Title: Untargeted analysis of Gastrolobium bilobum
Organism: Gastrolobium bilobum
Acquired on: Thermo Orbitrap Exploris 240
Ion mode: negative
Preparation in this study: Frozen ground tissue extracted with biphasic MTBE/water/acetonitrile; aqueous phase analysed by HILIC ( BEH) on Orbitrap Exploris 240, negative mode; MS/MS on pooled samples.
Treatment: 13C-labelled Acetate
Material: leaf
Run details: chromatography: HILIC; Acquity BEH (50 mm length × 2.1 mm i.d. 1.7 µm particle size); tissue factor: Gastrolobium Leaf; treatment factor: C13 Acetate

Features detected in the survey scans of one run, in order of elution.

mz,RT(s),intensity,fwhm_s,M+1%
97.0294,40,1.0e5,2,-
222.0256,40,2.0e5,2,-
273.0228,40,1.7e5,2,-
258.9551,40,5.8e4,2,-
160.0333,40,5.1e4,2,-
177.0405,41,8.9e4,4,-
541.1031,41,8.7e4,4,-
232.1190,41,8.6e4,3,-
223.0461,41,8.5e4,4,-
479.1100,41,6.2e4,4,-
295.1147,41,9.8e4,2,-
133.9918,41,5.0e4,3,-
540.0995,41,2.9e5,5,-
240.0361,41,2.9e5,4,-
213.0171,41,1.1e5,4,-
223.9086,41,5.2e4,1,-
291.0334,42,1.4e5,4,-
206.0670,42,4.6e5,3,-
274.0546,42,7.6e4,2,-
267.1238,42,6.3e4,2,-
281.0628,42,6.8e4,6,-
223.0572,42,3.9e5,3,-
296.1001,42,2.6e5,6,16
196.0382,42,1.2e5,2,-
207.0702,42,5.0e4,3,-
316.7391,43,5.5e4,2,-
118.9242,43,6.0e4,11,-
185.9474,43,4.9e4,3,-
339.8384,43,7.1e4,5,-
421.1637,43,7.0e4,4,-
335.8910,43,6.8e4,12,-
287.0021,43,6.0e4,7,-
285.9085,43,5.3e4,7,-
160.8420,44,2.9e5,14,-
75.0087,44,6.9e4,11,-
160.0890,44,9.2e4,3,-
286.9864,44,1.1e5,2,-
68.9958,44,8.6e4,10,-
244.0045,44,5.9e4,3,-
215.8768,44,5.7e4,3,-
176.0645,44,1.4e5,6,-
199.8050,44,7.0e4,3,-
99.9258,44,6.9e4,8,-
249.9423,44,6.7e4,4,-
418.0993,44,5.8e4,3,-
93.0079,44,4.0e5,2,-
390.8703,44,1.3e5,15,-
213.8793,44,1.1e5,9,-
164.8361,44,1.1e5,12,-
250.0568,44,9.1e4,2,-
162.8391,44,2.8e5,16,-
209.0432,44,1.6e5,2,-
118.9926,44,1.5e5,16,-
161.0819,45,4.6e5,5,-
272.0389,45,4.9e4,2,-
197.8079,45,1.2e5,4,-
195.8108,45,9.9e4,3,-
181.0718,45,7.0e4,3,-
225.0171,45,6.6e4,2,-
177.9032,45,5.9e4,10,-
235.0208,45,5.4e4,2,-
215.0925,46,5.1e4,3,-
188.9331,46,9.7e4,24,-
226.0721,46,6.6e4,4,-
182.8967,46,5.0e4,12,-
128.9596,46,1.8e5,28,-
173.0455,46,8.6e4,4,-
93.0079,46,4.1e5,1,-
135.0506,47,4.3e5,1,-
216.0125,47,1.1e5,2,-
199.0224,47,7.6e4,2,-
134.0404,47,8.3e4,1,-
310.1158,47,2.0e5,7,16
230.9600,47,1.3e5,3,-
93.0079,47,3.8e5,2,-
115.0401,48,8.1e4,3,-
296.1365,48,7.8e4,5,-
134.8947,48,2.0e5,12,-
180.8996,48,1.3e5,23,-
68.0016,48,1.0e5,2,-
266.0896,48,9.7e4,2,-
136.8917,48,7.2e4,9,-
199.0611,48,5.3e4,3,-
135.9709,48,5.1e4,3,-
299.0408,48,1.4e5,8,-
134.0538,48,1.1e5,2,-
280.0464,48,8.3e4,8,-
250.0945,48,5.6e4,3,-
357.0982,48,1.6e5,4,-
249.0368,48,8.1e4,7,-
146.0346,49,5.3e4,6,-
191.9321,49,4.9e4,6,-
134.0522,49,1.5e5,2,-
227.0575,49,7.2e4,3,-
337.0698,49,1.1e5,3,-
134.0405,49,9.1e4,3,-
236.9762,49,8.0e4,7,-
224.0790,49,6.9e4,7,-
227.0538,49,6.7e4,2,-
331.0235,49,6.4e4,7,-
